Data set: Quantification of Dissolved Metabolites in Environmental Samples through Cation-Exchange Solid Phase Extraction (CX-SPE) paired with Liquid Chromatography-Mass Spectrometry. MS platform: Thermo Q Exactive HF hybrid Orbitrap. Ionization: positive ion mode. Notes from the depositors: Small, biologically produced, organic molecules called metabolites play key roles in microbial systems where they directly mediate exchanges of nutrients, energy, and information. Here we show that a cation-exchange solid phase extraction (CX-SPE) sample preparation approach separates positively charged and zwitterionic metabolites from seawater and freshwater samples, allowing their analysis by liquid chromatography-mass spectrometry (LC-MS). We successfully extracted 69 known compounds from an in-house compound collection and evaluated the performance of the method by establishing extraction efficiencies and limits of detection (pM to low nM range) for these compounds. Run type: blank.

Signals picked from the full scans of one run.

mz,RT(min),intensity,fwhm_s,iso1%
126.077,1.17,3.2e4,9,-
213.160,1.17,2.8e4,75,-
298.176,1.17,2.2e4,52,-
410.183,1.17,2.1e4,51,-
163.087,1.17,1.7e4,10,-
230.118,1.17,1.6e4,12,-
227.212,1.19,9.0e4,133,-
456.027,1.19,7.0e4,76,-
198.149,1.19,2.8e4,59,-
229.199,1.19,2.5e4,57,-
613.246,1.19,2.3e4,35,-
505.120,1.19,2.2e4,72,-
150.091,1.19,2.2e4,42,-
218.211,1.19,2.0e4,23,-
216.124,1.19,2.0e4,7,-
261.160,1.19,1.9e4,13,-
445.667,1.19,1.9e4,9,-
184.170,1.19,1.7e4,6,-
131.082,1.19,1.7e4,9,-
251.223,1.19,1.6e4,20,-
240.142,1.19,1.5e4,18,-
181.097,1.20,2.4e4,76,-
143.118,1.20,2.4e4,25,-
695.145,1.20,2.0e4,8,-
550.709,1.20,1.7e4,7,-
240.232,1.20,1.6e4,9,-
105.045,1.22,1.3e5,28,-
413.988,1.22,8.3e4,78,-
358.234,1.22,2.9e4,17,-
406.057,1.22,2.3e4,22,-
108.056,1.22,2.1e4,78,-
169.097,1.22,2.1e4,19,-
179.035,1.22,2.0e4,17,-
421.048,1.22,1.9e4,8,-
151.123,1.22,1.5e4,16,-
152.107,1.23,1.7e4,7,-
458.025,1.25,3.4e4,27,-
177.113,1.25,2.3e4,11,-
104.107,1.25,1.7e4,12,-
140.071,1.25,1.6e4,12,-
212.900,1.27,2.1e4,17,-
150.112,1.27,2.1e4,20,-
204.124,1.27,1.9e4,11,-
406.204,1.27,1.7e4,8,-
141.066,1.27,1.6e4,6,-
209.013,1.27,1.6e4,8,-
474.144,1.28,2.4e4,10,-
154.086,1.28,2.3e4,54,-
318.300,1.28,2.1e4,6,-
369.101,1.28,2.0e4,14,-
314.179,1.28,1.8e4,16,-
158.081,1.30,1.7e4,17,-
385.197,1.30,1.4e4,9,-
275.277,1.31,3.6e4,89,-
175.098,1.31,2.7e4,26,-
461.272,1.31,1.9e4,8,-
431.014,1.33,8.1e4,68,-
438.179,1.33,2.6e4,80,-
371.229,1.33,2.5e4,18,-
289.248,1.34,2.0e4,9,-
345.181,1.36,2.5e4,8,-
381.109,1.36,2.2e4,30,-
177.113,1.36,1.7e4,8,-
227.183,1.36,1.7e4,8,-
721.507,1.38,1.2e5,9,47
628.195,1.38,6.0e4,6,61
485.431,1.38,5.6e4,8,-
680.481,1.38,4.9e4,11,53
702.213,1.38,4.6e4,7,63
312.276,1.38,4.4e4,82,-
708.512,1.38,4.3e4,8,47
449.338,1.38,4.0e4,19,-
371.103,1.38,3.3e4,4,-
684.203,1.38,3.2e4,5,-
463.131,1.38,2.8e4,5,-
403.234,1.38,2.5e4,28,-
211.295,1.38,2.4e4,8,-
132.056,1.38,2.2e4,68,-
245.079,1.38,2.0e4,6,-
554.176,1.39,6.8e4,7,50
610.184,1.39,3.7e4,6,-
440.153,1.39,3.4e4,8,-
389.112,1.39,3.3e4,6,-
427.378,1.39,3.2e4,5,-
236.081,1.39,3.2e4,83,-
480.157,1.39,3.1e4,5,-
223.064,1.39,3.0e4,7,-
472.436,1.39,2.7e4,7,-
164.093,1.39,2.2e4,20,-
180.113,1.39,1.9e4,21,-
182.118,1.39,1.8e4,8,-
388.211,1.39,1.6e4,6,-
370.234,1.39,1.5e4,8,-
536.165,1.41,4.5e4,10,-
663.454,1.41,4.1e4,8,61
444.405,1.41,3.5e4,7,-
297.082,1.41,3.1e4,7,-
331.202,1.41,2.9e4,90,-
304.175,1.41,1.7e4,21,-
246.134,1.41,1.7e4,5,-
419.315,1.41,1.4e4,6,-
105.045,1.42,1.2e5,23,-
386.154,1.42,7.0e4,7,-
247.133,1.42,4.8e4,7,-
308.128,1.42,2.8e4,4,-
382.201,1.42,2.4e4,58,-
416.374,1.42,2.1e4,7,-
316.175,1.42,2.1e4,13,-
226.211,1.42,2.0e4,60,-
141.113,1.42,1.6e4,9,-
131.082,1.42,1.6e4,6,-
151.033,1.44,2.1e4,68,-
61.061,1.44,1.8e4,28,-
341.186,1.45,1.1e5,6,28
341.218,1.45,3.6e4,7,-
398.265,1.45,2.2e4,22,-
141.102,1.45,2.0e4,27,-
415.211,1.47,1.2e5,30,-
227.102,1.47,4.6e4,6,-
305.115,1.47,3.7e4,10,-
295.133,1.47,2.6e4,6,-
227.318,1.47,1.9e4,7,-
194.129,1.47,1.6e4,5,-
432.238,1.48,1.0e5,26,30
313.212,1.48,8.9e4,7,-
460.270,1.48,8.6e4,15,-
237.149,1.48,7.7e4,9,-
233.117,1.48,3.3e4,15,-
251.164,1.48,3.2e4,16,-
269.175,1.48,3.1e4,8,-
213.160,1.48,2.3e4,6,-
315.158,1.48,2.1e4,13,-
328.223,1.50,2.3e4,4,-
195.138,1.52,8.9e4,11,-
281.117,1.52,4.4e4,9,-
277.141,1.52,3.7e4,7,-
263.107,1.52,3.0e4,5,-
255.102,1.53,1.4e5,9,-
300.159,1.53,4.1e4,6,-
269.154,1.53,3.8e4,11,-
277.084,1.53,3.7e4,6,-
121.029,1.53,2.6e4,58,-
308.207,1.53,1.8e4,6,-
239.164,1.55,8.5e4,13,-
322.051,1.55,3.5e4,5,-
247.165,1.55,3.5e4,22,-
258.206,1.55,2.9e4,8,-
151.148,1.55,2.6e4,6,-
275.164,1.55,2.6e4,7,-
267.196,1.55,2.3e4,7,-
234.170,1.56,4.6e4,8,-
256.191,1.56,4.3e4,9,-
416.215,1.56,3.4e4,20,-
284.222,1.56,2.6e4,9,-
296.207,1.56,2.5e4,5,-
193.159,1.56,2.5e4,7,-
167.143,1.56,2.1e4,7,-
205.144,1.58,5.5e4,8,-
259.148,1.58,4.7e4,16,-
293.196,1.58,4.1e4,10,-
279.180,1.58,3.8e4,8,-
273.147,1.58,3.7e4,16,-
258.170,1.58,3.2e4,8,-
213.148,1.58,3.2e4,9,-
313.143,1.58,3.1e4,37,-
217.122,1.58,2.8e4,10,-
191.143,1.58,2.8e4,17,-
228.105,1.58,2.7e4,6,-
249.112,1.58,2.6e4,5,-
222.170,1.58,2.4e4,5,-
275.128,1.58,2.2e4,8,-
191.128,1.59,1.3e5,9,-
191.164,1.59,5.7e4,11,-
186.185,1.59,5.1e4,60,-
233.154,1.59,4.3e4,13,-
221.154,1.59,4.3e4,10,-
171.138,1.59,3.3e4,7,-
199.133,1.59,3.0e4,9,-
261.148,1.59,2.9e4,8,-
252.181,1.59,2.8e4,9,-
211.169,1.59,2.5e4,14,-
279.159,1.59,2.5e4,35,-
259.133,1.59,2.1e4,7,-
235.169,1.59,1.9e4,7,-
127.016,1.61,1.1e5,8,-
424.186,1.61,1.1e5,24,-
157.122,1.61,6.3e4,11,-
246.170,1.61,5.5e4,12,-
225.148,1.61,5.4e4,15,-
87.045,1.61,5.0e4,17,-
205.086,1.61,2.7e4,4,-
613.246,1.61,2.0e4,7,-
235.154,1.63,7.1e4,12,-
123.081,1.63,5.6e4,32,-
248.165,1.63,2.7e4,8,-
251.107,1.63,2.4e4,12,-
105.034,1.64,1.1e5,15,-
172.170,1.64,9.0e4,12,-
244.155,1.64,2.5e4,10,-
219.138,1.64,2.1e4,8,-
